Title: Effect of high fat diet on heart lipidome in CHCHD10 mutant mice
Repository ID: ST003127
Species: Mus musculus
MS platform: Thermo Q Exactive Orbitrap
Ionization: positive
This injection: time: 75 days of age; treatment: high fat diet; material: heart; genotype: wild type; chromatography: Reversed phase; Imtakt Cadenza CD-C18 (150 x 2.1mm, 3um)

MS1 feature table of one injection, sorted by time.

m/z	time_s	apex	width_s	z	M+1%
800.5555	1082	5.5e6	9	1	54
744.5402	1083	1.3e6	8	-	-
570.5472	1084	3.5e6	6	1	30
796.5798	1084	2.0e6	20	-	-
603.5346	1084	1.6e6	9	-	-
872.5531	1085	6.4e6	10	1	51
780.5900	1085	3.4e6	11	-	-
651.5326	1085	2.8e6	7	-	-
733.5461	1085	2.1e6	8	-	-
925.5944	1085	2.1e6	8	-	-
814.5303	1086	4.5e6	6	-	-
769.5518	1088	6.9e6	18	-	-
782.6028	1088	9.7e5	7	-	-
791.5757	1089	1.6e6	9	-	-
531.4068	1089	1.5e6	7	-	-
886.6280	1089	1.1e6	6	-	-
812.5449	1089	1.1e6	5	-	-
391.2835	1089	5.4e5	9	-	-
372.3186	1089	4.4e5	7	-	-
508.5812	1090	6.9e6	10	1	37
848.6135	1090	1.6e6	11	-	-
825.6460	1090	1.3e6	7	-	-
719.6027	1090	1.1e6	7	-	-
746.5664	1090	1.1e6	7	-	-
502.2922	1090	8.8e5	9	-	-
762.5385	1091	3.8e6	11	1	65
484.2813	1091	2.0e6	8	-	-
896.5994	1091	1.9e6	6	-	-
772.5238	1092	6.0e6	9	1	48
583.5078	1092	3.0e6	9	1	45
780.5520	1093	4.5e6	11	1	52
890.6532	1093	2.4e6	8	-	-
609.5228	1094	3.2e6	8	-	-
818.5674	1096	2.7e6	10	1	73
864.5722	1096	1.7e6	7	-	-
865.5771	1096	1.6e6	8	-	-
605.5497	1098	3.3e6	9	-	-
530.5406	1098	2.7e6	7	-	-
753.5867	1098	2.2e6	6	-	-
512.5303	1099	4.6e6	7	-	-
798.5402	1099	4.2e6	10	1	55
780.5884	1099	4.0e6	10	-	-
533.5540	1101	3.2e6	8	-	-
848.5550	1101	2.7e6	3	-	-
820.5807	1101	2.6e6	23	-	-
863.6333	1107	2.1e6	10	-	-
819.5718	1108	6.1e6	10	-	-
730.5377	1108	2.5e6	6	-	-
893.6715	1112	6.4e6	10	1	71
830.5096	1113	2.8e6	11	-	-
771.6084	1113	2.3e6	11	-	-
798.6011	1113	1.9e6	9	-	-
879.6563	1114	2.7e6	8	1	86
369.3514	1115	2.0e6	15	-	-
866.5851	1116	9.9e5	8	-	-
651.5082	1117	2.9e6	5	-	-
772.5829	1117	1.7e6	8	-	-
372.3189	1117	6.5e5	8	-	-
791.6155	1119	2.5e6	10	-	-
579.5347	1120	4.7e6	8	-	-
808.6193	1121	1.3e6	11	-	-
749.5879	1123	3.1e6	15	-	-
842.5841	1124	1.4e6	10	-	-
780.5515	1125	6.0e6	10	1	49
824.5543	1125	5.1e6	13	1	57
772.5234	1127	3.6e6	8	1	39
832.5822	1128	4.7e6	9	1	46
728.5547	1128	2.3e6	8	-	-
798.5951	1128	2.2e6	9	-	-
816.5733	1128	2.0e6	8	-	-
702.5434	1128	1.6e6	6	-	-
742.5733	1128	1.1e6	10	-	-
782.5676	1129	5.5e6	15	-	-
692.5212	1129	5.4e6	10	-	-
810.6780	1129	2.7e6	8	-	-
740.5204	1129	1.4e6	6	-	-
609.5242	1129	1.3e6	6	-	-
337.2729	1130	1.1e6	5	-	-
809.6487	1131	4.3e6	13	1	60
631.5653	1131	3.7e6	11	1	58
846.6343	1131	2.5e6	7	1	70
577.5186	1131	1.8e6	10	-	-
806.5102	1132	3.2e6	16	1	42
803.5773	1132	1.5e6	5	-	-
806.6035	1135	1.5e6	7	-	-
855.6574	1136	2.9e6	14	1	67
869.6712	1137	6.5e6	15	1	59
1048.8239	1137	2.4e6	11	-	-
841.6356	1137	2.4e6	14	-	-
799.6302	1137	2.3e6	10	-	-
653.5496	1138	3.0e6	14	1	55
836.5078	1139	4.8e6	10	-	-
627.5042	1139	2.4e6	8	-	-
791.6109	1140	2.7e6	13	-	-
732.5535	1140	1.5e6	8	-	-
787.5280	1140	1.5e6	9	-	-
1049.8276	1140	1.4e6	9	-	-
728.5993	1140	9.7e5	9	-	-
764.5601	1141	4.5e6	10	1	57
773.5878	1141	8.3e5	13	-	-
816.5493	1143	1.4e6	7	-	-
669.3324	1143	6.0e5	7	-	-
777.6455	1144	6.1e6	8	1	30
550.6275	1144	1.4e6	8	-	-
749.5331	1144	1.1e6	8	-	-
840.5739	1144	8.9e5	6	-	-
858.5958	1145	4.8e6	15	1	75
647.5034	1145	2.2e6	7	1	49
814.5392	1145	2.1e6	7	-	-
792.6250	1146	6.5e6	10	1	61
792.5817	1146	1.7e6	14	-	-
632.5237	1146	8.8e5	9	-	-
725.5298	1146	4.6e5	7	-	-
832.5843	1147	2.2e6	11	1	61
766.5724	1147	1.9e6	9	1	42
785.6525	1147	9.0e5	6	-	-
782.5079	1148	1.3e6	5	-	-
560.5005	1148	1.1e6	5	-	-
797.6537	1150	3.7e6	9	1	53
708.5563	1150	3.0e6	8	1	38
531.4071	1150	2.4e6	32	-	-
502.4979	1151	4.8e5	8	-	-
803.6579	1151	4.1e5	8	-	-
285.2417	1151	4.0e5	10	-	-
845.6742	1152	1.8e6	8	-	-
547.4717	1152	1.5e6	13	-	-
582.5082	1153	6.5e6	9	1	29
877.6770	1153	6.0e6	9	1	63
508.2818	1153	4.0e6	9	1	27
814.5097	1153	3.4e6	14	-	-
777.4650	1153	2.0e6	8	-	-
808.6216	1153	1.5e6	14	-	-
385.2731	1154	3.5e6	10	1	33
526.2926	1154	3.2e6	10	1	34
863.6680	1154	2.1e6	8	-	-
522.5963	1154	5.4e5	14	-	-
755.5663	1155	3.1e6	9	-	-
714.5402	1155	1.7e6	8	-	-
641.5138	1155	1.4e6	8	-	-
781.5740	1155	1.2e6	6	-	-
372.3185	1155	1.1e6	6	-	-
1004.7938	1156	3.9e6	9	1	73
392.2915	1156	2.8e6	10	-	-
868.6028	1158	9.6e5	7	-	-
611.5393	1158	7.8e5	15	-	-
888.6471	1159	3.2e6	10	1	59
815.5166	1159	2.1e6	11	-	-
651.5316	1159	4.5e5	6	-	-
808.6198	1160	1.5e6	13	1	58
876.5869	1161	1.8e6	10	-	-
388.3414	1161	8.8e5	8	-	-
848.6505	1162	1.3e6	8	-	-
623.5035	1162	1.1e6	15	-	-
1178.7617	1163	1.8e6	7	1	72
797.6524	1163	1.8e6	7	-	-
767.6157	1163	1.7e6	11	-	-
1162.7374	1163	1.6e6	7	-	-
1161.7310	1163	1.4e6	7	-	-
690.5777	1163	1.3e6	9	-	-
609.5272	1164	4.1e6	16	1	24
881.6746	1164	1.4e6	9	-	-
573.4877	1164	1.2e6	15	1	35
804.6250	1166	1.8e6	10	-	-
849.6543	1166	8.7e5	13	-	-
339.2889	1166	4.1e5	11	-	-
766.6106	1167	3.9e6	11	-	-
764.5594	1167	3.4e6	6	1	44
895.6908	1167	3.2e6	11	1	90
882.6732	1167	1.3e6	13	-	-
858.5989	1167	4.3e5	10	-	-
756.5820	1168	2.9e6	7	-	-
890.6607	1168	9.5e5	6	-	-
832.5219	1169	3.1e6	10	1	63
708.5565	1169	1.6e6	15	-	-
632.5232	1169	7.2e5	10	-	-
591.4980	1169	6.5e5	5	-	-
629.5508	1170	1.2e6	8	-	-
846.6351	1170	1.1e6	6	-	-
736.5764	1171	1.6e6	7	-	-
524.5766	1171	9.3e5	9	-	-
513.5357	1171	4.6e5	7	-	-
758.5684	1173	3.8e6	38	-	-
732.5520	1173	2.5e6	8	1	58
639.4960	1173	1.6e6	5	1	56
655.4689	1173	1.5e6	6	-	-
848.2709	1173	9.8e5	5	-	-
960.7685	1174	5.3e6	8	1	64
676.5257	1174	3.4e6	9	-	-
716.5941	1174	1.6e6	5	-	-
707.4902	1174	1.0e6	5	-	-
1186.7640	1175	2.7e6	11	-	-
708.5126	1175	2.6e6	6	1	50
607.3910	1175	2.1e6	8	-	-
392.2915	1175	1.4e6	8	-	-
805.5922	1175	1.1e6	14	-	-
723.5100	1176	4.9e6	8	1	48
736.5441	1176	4.9e6	7	1	44
484.2818	1176	2.0e6	8	-	-
361.2732	1176	1.9e6	6	-	-
918.6840	1177	5.3e6	9	1	66
611.5400	1177	5.1e6	10	1	44
853.6788	1177	2.5e6	8	1	61
502.2923	1177	2.4e6	7	-	-
800.5528	1178	3.5e6	16	-	-
710.5667	1178	8.3e5	16	-	-
827.6350	1179	2.1e6	17	-	-
473.3981	1181	3.4e6	11	1	25
846.6620	1182	1.3e6	14	-	-
789.7162	1183	4.1e6	8	-	-
788.4963	1183	3.9e6	10	-	-
490.4251	1183	2.7e6	11	1	20
391.2834	1183	6.7e5	41	-	-
781.6210	1185	6.2e6	13	1	61
826.5710	1185	3.6e6	27	1	75
844.6067	1185	2.8e6	9	1	54
742.6111	1185	1.6e6	5	-	-
758.5672	1186	3.4e6	16	-	-
815.7131	1189	2.7e6	10	-	-
540.5342	1189	1.1e6	7	-	-
1195.7569	1190	8.9e5	7	-	-
817.6793	1190	5.2e5	8	-	-
766.5737	1191	5.5e6	13	1	41
818.5631	1191	4.3e6	14	1	48
655.5646	1191	3.7e6	9	1	35
815.6974	1191	1.9e6	9	-	-
587.5385	1191	1.5e6	12	-	-
790.5757	1192	5.4e6	8	1	58
625.5182	1192	2.5e6	9	1	35
649.5185	1192	8.5e5	6	-	-
639.5708	1192	7.8e5	5	-	-
869.6105	1192	7.0e5	7	-	-
532.4389	1193	6.6e6	10	1	38
916.7437	1193	5.4e6	9	1	63
313.2731	1193	2.0e6	10	-	-
872.6508	1193	1.4e6	10	1	73
750.5373	1194	6.0e6	10	1	41
798.6347	1194	5.7e6	12	1	55
552.5346	1194	3.4e6	10	1	44
641.5136	1194	2.4e6	9	-	-
610.6243	1194	1.7e6	9	1	44
785.5916	1194	1.6e6	22	-	-
807.5741	1194	1.6e6	28	-	-
735.5734	1194	1.5e6	9	-	-
734.6041	1194	1.2e6	9	1	47
795.6101	1194	1.1e6	26	-	-
581.5721	1194	9.1e5	7	-	-
643.5271	1194	8.1e5	9	1	24
870.6180	1194	7.6e5	7	-	-
534.5241	1196	4.9e6	9	1	40
852.5843	1196	2.5e6	12	1	71
833.6500	1196	2.3e6	16	1	47
667.5291	1196	1.8e6	8	1	64
679.4694	1196	1.7e6	9	-	-
282.2783	1196	1.0e6	7	-	-
1074.0616	1196	8.7e5	6	1	73
801.6194	1196	7.9e5	7	-	-
611.1842	1196	6.6e5	12	1	47
818.5964	1196	6.5e5	17	-	-
834.5385	1196	5.9e5	9	-	-
721.5930	1196	5.1e5	6	-	-
772.5236	1196	5.0e5	9	-	-
902.6604	1196	4.5e5	9	1	89
689.5104	1197	4.5e6	9	1	52
663.4951	1197	3.6e6	9	1	51
559.5165	1197	2.5e6	8	1	47
705.4853	1197	2.5e6	9	1	44
816.5551	1197	1.7e6	12	-	-
832.5835	1197	1.1e6	21	-	-
575.4902	1197	1.0e6	9	1	36
582.5940	1197	8.3e5	9	-	-
876.6432	1197	8.1e5	6	-	-
595.5871	1197	7.5e5	7	-	-
921.5908	1197	7.0e5	6	-	-
574.5167	1197	6.5e5	6	-	-
783.6253	1197	6.0e5	5	-	-
960.7689	1197	4.6e5	6	-	-
733.6161	1197	4.3e5	7	-	-
852.6457	1198	4.8e6	10	1	58
807.6339	1198	4.2e6	13	1	57
736.5861	1198	2.8e6	8	1	60
584.5608	1198	1.9e6	12	1	38
849.5980	1198	1.7e6	10	1	54
868.6057	1198	9.8e5	12	-	-
828.5741	1198	5.3e5	9	-	-
804.5887	1199	5.2e6	10	1	53
798.5393	1199	1.9e6	20	1	53
827.6174	1199	1.6e6	12	1	47
860.6126	1199	1.1e6	17	-	-
858.5983	1199	8.6e5	15	1	51
775.6038	1199	7.6e5	15	-	-
865.5715	1199	6.7e5	14	-	-
724.5632	1199	6.2e5	7	-	-
895.5725	1199	5.8e5	8	-	-
748.5249	1199	5.4e5	13	-	-
520.5086	1199	4.1e5	14	-	-
741.5412	1199	4.1e5	6	-	-
724.5244	1199	3.3e5	6	-	-
928.7389	1200	7.6e5	13	1	81
871.6564	1200	7.3e5	10	-	-
914.7220	1200	6.4e5	7	-	-
536.1651	1200	3.4e5	6	-	-
608.5248	1201	8.3e5	16	-	-
866.5798	1201	8.1e5	9	-	-
622.5397	1201	7.3e5	13	1	57
830.5654	1201	5.7e5	7	1	78
879.6963	1201	5.3e5	9	-	-
833.5859	1201	4.5e5	10	-	-
738.5954	1201	4.3e5	8	-	-
1177.7802	1201	4.1e5	7	1	75
766.5370	1201	4.0e5	23	-	-
510.2975	1201	3.5e5	10	-	-
900.7046	1201	3.5e5	8	-	-
808.5829	1202	4.4e6	13	1	46
704.5949	1202	1.4e6	10	1	46
1155.8003	1202	1.2e6	8	1	78
637.5553	1202	9.2e5	9	1	34
715.5275	1202	7.8e5	14	1	56
1050.8368	1202	5.8e5	7	1	99
823.5427	1202	5.8e5	7	1	77
732.6092	1202	5.6e5	17	-	-
731.4992	1202	4.0e5	7	1	57
771.6364	1202	3.6e5	9	-	-
710.5708	1204	5.4e6	10	1	55
731.5761	1204	3.1e6	9	1	30
816.5246	1204	1.6e6	9	1	54
742.5359	1204	1.1e6	8	1	44
540.5341	1204	8.7e5	9	1	44
822.5400	1204	6.8e5	10	-	-
560.5397	1204	6.6e5	9	1	41
990.7444	1204	6.1e5	7	1	84
855.6565	1204	5.8e5	15	-	-
880.6958	1204	4.9e5	6	-	-
896.6474	1204	3.7e5	7	-	-
833.6045	1205	6.0e5	13	-	-
578.5504	1205	5.5e5	13	1	48
891.6666	1205	5.2e5	10	-	-
757.6257	1205	4.7e5	12	-	-
793.6127	1206	4.7e6	13	1	61
829.6501	1206	3.6e6	30	1	37
822.5990	1206	2.3e6	13	1	59
605.5506	1207	3.2e6	9	1	40
784.5254	1207	1.4e6	9	1	65
579.5336	1207	4.1e5	8	-	-
898.7290	1207	4.0e5	10	-	-
1192.7746	1208	1.1e6	21	1	36
388.3415	1208	7.6e5	52	-	-
730.6095	1208	7.2e5	13	-	-
847.6891	1208	3.8e5	9	-	-
337.2732	1209	3.1e6	15	-	-
806.6430	1209	6.5e5	18	-	-
1134.7875	1209	4.5e5	8	1	58
904.7441	1209	4.2e5	7	-	-
853.6778	1211	2.3e6	8	1	58
932.7022	1211	9.2e5	9	1	77
964.7297	1211	6.4e5	11	1	82
389.3044	1211	4.0e5	9	-	-
856.6798	1211	3.8e5	11	-	-
986.7079	1211	3.3e5	8	-	-
691.5261	1212	5.2e6	16	1	48
766.5744	1212	4.2e6	9	1	42
824.6125	1212	2.5e6	12	1	54
707.5007	1212	2.4e6	16	1	48
792.5872	1212	9.8e5	30	-	-
816.5519	1212	9.0e5	11	1	54
954.6856	1212	7.5e5	7	1	57
878.6603	1212	7.4e5	14	1	57
716.5583	1212	5.7e5	12	1	50
714.6036	1212	5.5e5	7	1	58
701.5709	1212	3.9e5	18	-	-
821.6511	1213	2.3e6	8	-	-
338.2766	1213	8.1e5	12	-	-
365.3046	1213	6.6e5	15	-	-
579.4379	1213	5.2e5	9	-	-
614.5540	1213	5.0e5	11	-	-
424.4144	1213	4.1e5	6	-	-
1130.7516	1213	4.1e5	8	-	-
723.5107	1213	4.0e5	5	-	-
872.7168	1214	3.4e6	9	1	65
827.6606	1214	1.1e6	11	-	-
799.6048	1214	8.9e5	23	-	-
783.6330	1214	8.6e5	7	1	48
648.5553	1214	5.0e5	9	-	-
672.5559	1214	4.5e5	11	-	-
639.4953	1215	3.7e6	9	1	45
617.5137	1215	2.2e6	11	1	45
558.5087	1215	1.8e6	9	1	36
655.4696	1215	1.4e6	11	1	48
563.4644	1215	1.3e6	8	1	40
523.4716	1215	1.2e6	11	1	37
863.6337	1215	8.3e5	31	-	-
1163.7495	1215	7.9e5	19	1	83
361.2732	1215	7.4e5	9	1	16
1108.7703	1215	7.3e5	8	1	72
631.5658	1215	4.3e5	9	-	-
1185.7317	1215	4.1e5	18	-	-
835.6659	1215	3.7e5	7	-	-
702.6028	1215	3.6e5	6	-	-
681.4844	1217	5.1e6	11	1	40
756.6331	1217	3.7e6	9	1	49
794.6434	1217	1.8e6	14	-	-
